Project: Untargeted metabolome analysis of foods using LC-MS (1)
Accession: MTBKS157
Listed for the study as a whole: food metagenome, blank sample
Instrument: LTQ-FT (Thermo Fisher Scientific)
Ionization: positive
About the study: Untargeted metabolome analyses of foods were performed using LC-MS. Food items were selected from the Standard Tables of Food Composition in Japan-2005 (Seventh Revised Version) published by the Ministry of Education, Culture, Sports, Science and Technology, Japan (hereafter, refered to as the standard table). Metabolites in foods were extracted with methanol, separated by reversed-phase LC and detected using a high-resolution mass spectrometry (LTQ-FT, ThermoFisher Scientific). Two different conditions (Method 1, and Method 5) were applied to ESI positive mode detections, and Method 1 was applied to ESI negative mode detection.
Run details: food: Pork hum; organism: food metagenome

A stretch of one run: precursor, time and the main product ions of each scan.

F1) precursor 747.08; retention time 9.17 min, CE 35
strong (>30%): 611.6374 637.3508 671.5379 676.5817 725.5266
medium (5-30%): 226.0485 704.7697

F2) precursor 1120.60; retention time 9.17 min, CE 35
strong (>30%): 428.4347 666.0229 1118.7432
medium (5-30%): 899.3514

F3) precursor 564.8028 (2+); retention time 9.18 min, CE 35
strong (>30%): 465.5029 556.3815 929.5287
medium (5-30%): 456.8367 498.9185 508.1452 538.5059 547.2208 548.0475 557.0187 704.3906 912.5950 913.5020 930.6157

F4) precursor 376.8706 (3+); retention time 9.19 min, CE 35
strong (>30%): 457.0223 465.5644
medium (5-30%): 199.9470 365.5011 466.5395
weak (<5%): 183.0025 359.6989 371.2007 457.9544 499.0827 508.0193 556.5495

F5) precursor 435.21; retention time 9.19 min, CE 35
strong (>30%): 227.2115 388.2056 400.2891 417.2428 418.3938
medium (5-30%): 210.1003 280.1833 298.1497 403.0182 416.4611
weak (<5%): 209.1677 364.3405 386.8896 389.2497

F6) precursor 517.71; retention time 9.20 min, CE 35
strong (>30%): 177.8938 417.7477 455.1382 469.4825 479.4031 485.4793 487.4261 489.1063 498.8424 500.2835
medium (5-30%): 334.9892 436.8494 463.1310 497.1772

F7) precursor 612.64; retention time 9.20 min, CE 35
strong (>30%): 295.1718 424.4091 485.3483
medium (5-30%): 538.5860 580.4423 603.1326

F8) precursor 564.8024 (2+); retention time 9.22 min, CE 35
strong (>30%): 465.4728 556.5485 929.5378
medium (5-30%): 456.7958 457.4149 507.8579 547.5664 912.5526 913.6755 930.5473
weak (<5%): 183.0693 470.5986 499.2087 704.5639

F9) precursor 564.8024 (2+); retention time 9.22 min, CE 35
strong (>30%): 465.5147 556.5361 929.4944
medium (5-30%): 199.9598 456.7979 466.4695 470.3099 508.0895 520.8893 547.8882 557.6057 704.4639 912.6279 930.5549

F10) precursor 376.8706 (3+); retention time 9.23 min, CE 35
strong (>30%): 457.0295 465.5209
medium (5-30%): 199.9720 365.5417 466.6025 507.9705
weak (<5%): 183.0416 347.7092 359.6294 457.8951 499.0533 508.9035 556.6027

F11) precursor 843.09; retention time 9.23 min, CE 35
strong (>30%): 338.1272 805.2084
medium (5-30%): 291.0903 467.1782

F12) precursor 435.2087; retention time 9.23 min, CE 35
strong (>30%): 227.1420 388.2224 400.3436 417.1584 418.2907
medium (5-30%): 209.0043 210.0602 280.1840 298.2675
weak (<5%): 233.1171 263.1775 320.0633 353.7295 424.1279

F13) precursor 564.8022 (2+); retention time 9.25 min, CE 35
strong (>30%): 465.5034 556.3521 929.5466
medium (5-30%): 456.8871 470.4580 508.0193 547.5497 556.9909 704.4626 912.6418 913.5815 930.7031
weak (<5%): 200.0399 499.0715

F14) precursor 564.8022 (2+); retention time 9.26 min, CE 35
strong (>30%): 465.5299 556.3965 557.1950 929.5836
medium (5-30%): 457.0320 470.4599 547.4194 704.4835 912.5173 913.6948 930.6982 931.7953
weak (<5%): 539.2931 705.5687

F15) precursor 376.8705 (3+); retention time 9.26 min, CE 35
strong (>30%): 465.5386
medium (5-30%): 200.0603 365.4290 456.8106 457.6214 466.5897
weak (<5%): 183.0685 359.8377 366.3820 371.3174 498.9645 508.1464

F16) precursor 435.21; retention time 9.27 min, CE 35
strong (>30%): 227.0857 388.3558 400.1845
medium (5-30%): 209.0533 210.1022 280.0709 298.2883 417.2575 418.3146 422.8432
weak (<5%): 180.0450 393.9838 399.0446 425.8526

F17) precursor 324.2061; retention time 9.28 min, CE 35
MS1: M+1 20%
strong (>30%): 268.2425
weak (<5%): 212.0760 315.1113 315.7379

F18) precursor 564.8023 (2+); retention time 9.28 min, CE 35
strong (>30%): 465.5266 556.5658 929.6370
medium (5-30%): 456.8244 457.8757 470.3381 507.9167 534.9087 547.7507 557.5493 704.5986 912.5903 930.6275
weak (<5%): 370.9040

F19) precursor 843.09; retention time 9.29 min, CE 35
strong (>30%): 565.4982 746.4402 762.7087 788.2642 800.0933 825.1324 828.7319

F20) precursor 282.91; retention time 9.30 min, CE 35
strong (>30%): 260.8218 269.7903 274.3265
medium (5-30%): 183.0047 200.0130 241.8651 262.8864 265.2430 267.2735
weak (<5%): 252.2009 258.2998 261.8524 271.2235 275.2694

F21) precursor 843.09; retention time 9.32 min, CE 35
strong (>30%): 367.3650 631.9549 644.3923

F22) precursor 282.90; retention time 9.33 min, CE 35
strong (>30%): 260.7952 269.7655
medium (5-30%): 182.9458 200.1207 224.8722 255.2810 262.7520 267.3190 273.1175 274.0106
weak (<5%): 148.9999 213.0856 241.8568 261.7651

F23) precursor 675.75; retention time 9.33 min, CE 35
strong (>30%): 307.2846 624.7157 643.3221 660.0840
medium (5-30%): 320.7987 645.0212
weak (<5%): 513.1797

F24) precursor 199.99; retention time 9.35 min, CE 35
strong (>30%): 158.8189
medium (5-30%): 182.0470
weak (<5%): 83.9545 94.9193 129.8984 165.1386 170.1404 183.0877 188.1532 194.0942

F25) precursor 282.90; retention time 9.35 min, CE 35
strong (>30%): 260.9659 269.8763 274.3285
medium (5-30%): 182.9954 200.1095 241.7444 262.9583
weak (<5%): 179.1260 215.1503 247.1343 256.2657 259.0536 261.7174 266.3225

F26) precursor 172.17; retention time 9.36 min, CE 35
strong (>30%): 130.8935
medium (5-30%): 150.9470 153.9317 166.1502
weak (<5%): 147.0249 151.9209

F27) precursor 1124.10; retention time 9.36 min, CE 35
strong (>30%): 566.2271
medium (5-30%): 991.4010

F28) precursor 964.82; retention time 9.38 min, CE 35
strong (>30%): 469.0172 820.9468 914.2382
medium (5-30%): 934.6843

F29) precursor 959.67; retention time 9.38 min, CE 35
strong (>30%): 776.5248 912.6326
medium (5-30%): 330.2363 778.3570

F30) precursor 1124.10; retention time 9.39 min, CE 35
strong (>30%): 479.4979 574.2723 990.4709
medium (5-30%): 992.9768 1006.9337

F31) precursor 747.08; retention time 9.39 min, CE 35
strong (>30%): 527.5333 635.6469 711.6842 723.9725 738.4919
medium (5-30%): 553.6520 567.8881 728.7974

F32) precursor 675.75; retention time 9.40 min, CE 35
strong (>30%): 268.8312 418.8653 667.1380
medium (5-30%): 291.2957

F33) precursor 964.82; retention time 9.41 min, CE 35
strong (>30%): 780.6639

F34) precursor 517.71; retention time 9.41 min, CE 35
strong (>30%): 226.2814 275.1075 335.3331 402.7294 499.3739 503.0392
medium (5-30%): 457.3492 481.9450 494.5964 501.6068 506.1048

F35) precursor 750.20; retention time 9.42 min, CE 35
strong (>30%): 686.2291 701.4695 732.2093
medium (5-30%): 365.0312 703.4636 706.5221 714.7145

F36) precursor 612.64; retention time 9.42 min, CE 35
strong (>30%): 488.1697 521.7011 544.5290 600.2104 603.3220
medium (5-30%): 268.2924 503.7767 567.2828

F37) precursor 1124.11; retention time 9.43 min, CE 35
strong (>30%): 992.1416

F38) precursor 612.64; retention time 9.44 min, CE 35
strong (>30%): 483.1465 569.4434 574.6954 575.7661
medium (5-30%): 321.0124 354.8860 563.0527 595.0354

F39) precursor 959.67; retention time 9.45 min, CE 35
strong (>30%): 911.4038 950.4796

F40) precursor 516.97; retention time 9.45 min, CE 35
strong (>30%): 413.1667 457.1423 472.0721 476.1198 481.3029 489.5067 498.0100 498.7659 502.5062 508.0399
medium (5-30%): 386.2193 458.5500 475.5053 500.9571

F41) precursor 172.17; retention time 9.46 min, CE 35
strong (>30%): 130.9132 153.9495 162.9074
medium (5-30%): 128.9605 166.1207
weak (<5%): 148.9234

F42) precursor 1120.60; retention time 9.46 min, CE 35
strong (>30%): 666.1708 778.5031 870.2474

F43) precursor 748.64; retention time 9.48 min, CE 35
strong (>30%): 447.1934 516.1877 551.4453 650.0222 712.9210
medium (5-30%): 602.8544

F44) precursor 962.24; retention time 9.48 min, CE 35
strong (>30%): 256.0823 264.1608 467.5300

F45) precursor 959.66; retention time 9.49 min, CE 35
strong (>30%): 674.2273

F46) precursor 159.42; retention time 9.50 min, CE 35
strong (>30%): 96.8743 114.8794
medium (5-30%): 110.0086 140.8756
weak (<5%): 97.8935 129.0132

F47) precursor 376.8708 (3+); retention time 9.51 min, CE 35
strong (>30%): 456.9583 465.4980
medium (5-30%): 200.0647 359.6513 365.5000
weak (<5%): 182.9588 466.3988 498.9120 508.0998

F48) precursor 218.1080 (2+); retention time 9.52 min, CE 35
strong (>30%): 209.5434
medium (5-30%): 194.5529
weak (<5%): 200.6319 227.0635

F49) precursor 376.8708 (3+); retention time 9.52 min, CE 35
strong (>30%): 456.8842 465.5524
medium (5-30%): 183.0538 200.0963 365.5099 457.5971 466.4228 508.0319
weak (<5%): 359.9109 499.0827

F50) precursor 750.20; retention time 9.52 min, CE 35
strong (>30%): 547.3661 732.6359
medium (5-30%): 311.3601 334.0593 489.4056 538.5497 539.5991 670.2813

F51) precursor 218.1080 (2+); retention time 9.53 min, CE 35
strong (>30%): 209.4733
medium (5-30%): 194.5569 195.2215 210.1403
weak (<5%): 200.4041 227.1427

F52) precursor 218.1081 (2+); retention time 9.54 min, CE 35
strong (>30%): 209.5462
medium (5-30%): 194.6182 200.4374

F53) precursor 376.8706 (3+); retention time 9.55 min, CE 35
strong (>30%): 457.0011 465.5327
medium (5-30%): 200.0074 365.4421 508.0259
weak (<5%): 183.0496 347.5182 359.7801 466.3216 499.0188

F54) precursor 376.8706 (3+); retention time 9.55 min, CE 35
strong (>30%): 456.9725 465.5338
medium (5-30%): 200.0328 359.8887 365.4887 466.3917
weak (<5%): 183.0168 341.7321 457.9412 498.8311 556.5161

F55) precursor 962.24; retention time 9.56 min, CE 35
strong (>30%): 276.6958 440.7541 784.7493 809.9547
medium (5-30%): 465.2747

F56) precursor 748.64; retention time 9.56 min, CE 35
strong (>30%): 730.0950
medium (5-30%): 250.4686 689.7542

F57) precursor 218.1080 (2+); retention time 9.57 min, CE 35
strong (>30%): 209.4807
medium (5-30%): 194.6260 200.3471 210.1640
weak (<5%): 226.9939

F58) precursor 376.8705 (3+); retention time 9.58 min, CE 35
strong (>30%): 456.9409 465.5213
medium (5-30%): 200.0183 365.4492
weak (<5%): 183.0583 347.5532 359.8159 457.8705 466.4074 498.8539 499.5260 508.1251

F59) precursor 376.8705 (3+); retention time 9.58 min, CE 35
strong (>30%): 456.9804 465.4951
medium (5-30%): 200.0569 365.3875 466.5316
weak (<5%): 183.0883 338.9474 347.3180 360.0218 399.3678 457.9291 499.2977 508.3241

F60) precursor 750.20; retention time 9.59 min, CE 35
strong (>30%): 659.5876 732.0158
medium (5-30%): 396.4036 457.2043 681.3333 688.2709 722.9958

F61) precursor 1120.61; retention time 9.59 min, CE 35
strong (>30%): 688.2355 878.2421 989.8145 1005.7495 1074.7356

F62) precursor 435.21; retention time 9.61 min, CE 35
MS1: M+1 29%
strong (>30%): 227.1421 388.3267 400.2359
medium (5-30%): 180.1016 209.1671 298.1267 382.8191 417.2979 418.2314 425.7405
weak (<5%): 262.1759 407.4157 411.9416

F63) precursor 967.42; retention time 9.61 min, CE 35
strong (>30%): 374.4197 929.0740 950.3950
medium (5-30%): 915.0030 940.1329

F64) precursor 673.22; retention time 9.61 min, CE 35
strong (>30%): 585.4261
medium (5-30%): 457.1680

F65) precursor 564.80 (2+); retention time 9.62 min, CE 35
strong (>30%): 465.3732 556.2534 556.8707 929.6755
medium (5-30%): 199.8501 371.5393 434.7441 457.0677 465.9866 498.8383 547.4305 687.6486 704.6813 913.5486

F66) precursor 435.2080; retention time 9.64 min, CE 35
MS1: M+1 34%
strong (>30%): 227.2036 388.4150 400.3236 417.1834 418.0987
medium (5-30%): 210.0692 280.0460 298.2605 331.1971 364.1729 371.2323
weak (<5%): 251.1413

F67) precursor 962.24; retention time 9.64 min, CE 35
strong (>30%): 287.3493 289.3842
medium (5-30%): 326.2458 939.6602

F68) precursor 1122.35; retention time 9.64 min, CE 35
strong (>30%): 766.2837 778.2640 890.3352 989.8868
medium (5-30%): 421.9476 449.0114 522.0425 658.4095 758.0714 870.2893 878.3649 879.4202 891.2810 991.3777

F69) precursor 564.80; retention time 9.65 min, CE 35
strong (>30%): 465.3660 556.2133
medium (5-30%): 300.9494 354.1758 410.3207 466.2869 467.2823 498.8213 499.5128 512.4145 538.6530 547.6396 557.0117
weak (<5%): 347.2238

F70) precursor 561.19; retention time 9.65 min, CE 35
strong (>30%): 365.1456 388.3394

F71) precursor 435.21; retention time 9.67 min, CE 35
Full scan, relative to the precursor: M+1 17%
strong (>30%): 227.1566 388.2155 400.2878 417.2879 418.2661
medium (5-30%): 280.2119 298.2610
weak (<5%): 209.1478 210.2171 370.7740 403.2933

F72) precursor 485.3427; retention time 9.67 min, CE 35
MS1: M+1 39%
strong (>30%): 357.3970 386.4176
medium (5-30%): 226.2857 280.2805 339.3090 358.3367 404.0861 408.3797 409.0219 426.3615 433.7325
weak (<5%): 169.0379 240.2051 252.3107

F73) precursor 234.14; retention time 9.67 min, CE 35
strong (>30%): 129.0397 216.1166
medium (5-30%): 171.1318 198.0896 199.0630 217.1939 224.9997 227.1311
weak (<5%): 83.9684 147.1373 149.9286 192.8718 212.0871

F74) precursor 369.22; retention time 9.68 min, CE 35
strong (>30%): 310.2635
medium (5-30%): 293.2625 327.1824
weak (<5%): 340.7240 352.4079 357.0480 359.9823

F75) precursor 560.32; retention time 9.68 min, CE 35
strong (>30%): 451.3615 515.8969 518.0546 530.1381 542.4050 548.6978 551.1152 553.5971
medium (5-30%): 406.9750 413.8668 462.1413 490.2579 525.3852 549.8614

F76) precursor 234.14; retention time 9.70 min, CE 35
strong (>30%): 128.9815 216.1533 225.1108
medium (5-30%): 149.9926 171.0832 198.0716 199.1938 211.9831 217.1476 227.1688
weak (<5%): 83.9502 192.9422 206.1058

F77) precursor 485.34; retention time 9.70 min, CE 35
strong (>30%): 357.2815 426.3329
medium (5-30%): 280.3398 358.2836 386.4095 409.7746 421.4247 467.2636
weak (<5%): 387.3955 400.3416

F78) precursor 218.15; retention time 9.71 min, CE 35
strong (>30%): 200.0377 200.9361 210.1358
medium (5-30%): 129.0633 179.9998 195.1962
weak (<5%): 83.9852 138.1056 146.9811 155.0393 211.0272

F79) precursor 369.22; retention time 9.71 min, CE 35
strong (>30%): 310.1575
medium (5-30%): 293.3337 359.7607
weak (<5%): 346.3290 347.0478 352.1378

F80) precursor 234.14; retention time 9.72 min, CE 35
strong (>30%): 129.0486 216.0582 225.1017 227.2056
medium (5-30%): 84.1193 198.1342 199.1322 211.9957 217.0198
weak (<5%): 147.1544 150.1438 155.0130 193.0128

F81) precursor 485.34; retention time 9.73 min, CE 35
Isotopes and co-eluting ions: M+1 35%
strong (>30%): 357.2021
medium (5-30%): 141.9238 386.3876 413.3877 450.4318
weak (<5%): 270.0895 275.0956 358.3690

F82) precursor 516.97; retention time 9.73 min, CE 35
strong (>30%): 472.9446 475.4208 499.4556 505.7953
medium (5-30%): 401.0245 467.9994 476.3853

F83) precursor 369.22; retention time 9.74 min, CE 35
strong (>30%): 310.2079
medium (5-30%): 293.1033 352.1404
weak (<5%): 327.1977 339.7914

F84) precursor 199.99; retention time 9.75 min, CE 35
strong (>30%): 158.8257
medium (5-30%): 129.0243 156.1479
weak (<5%): 99.0519 171.2024

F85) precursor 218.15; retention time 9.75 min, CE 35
strong (>30%): 128.9812 200.1759 201.1463 210.1754
medium (5-30%): 154.8809 181.2263
weak (<5%): 110.1171 155.9994 177.1642 192.0818 211.1352

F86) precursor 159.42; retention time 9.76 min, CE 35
strong (>30%): 96.9149 150.8217 153.1436
medium (5-30%): 115.8829 131.9024 137.0056 147.0712 149.8988
weak (<5%): 102.1315 116.8766

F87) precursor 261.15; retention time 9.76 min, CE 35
strong (>30%): 129.0684 225.9806 243.1364 244.1121
medium (5-30%): 83.9632 209.0993 214.9425 233.1953
weak (<5%): 129.9905 133.0314

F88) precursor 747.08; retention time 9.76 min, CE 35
strong (>30%): 211.0611 543.3041 636.1889 727.9139
medium (5-30%): 636.8250

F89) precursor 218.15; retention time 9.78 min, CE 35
strong (>30%): 128.9808 201.2233
medium (5-30%): 100.9492 146.8583 155.1139 171.1862 180.0566 183.1725 191.9262
weak (<5%): 83.9565 137.9752 138.9429 144.1427 212.8644

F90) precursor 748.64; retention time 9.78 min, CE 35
strong (>30%): 704.8778
medium (5-30%): 266.1199 399.5128

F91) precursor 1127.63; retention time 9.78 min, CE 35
strong (>30%): 383.9644 569.1074 963.7487
medium (5-30%): 1122.2725
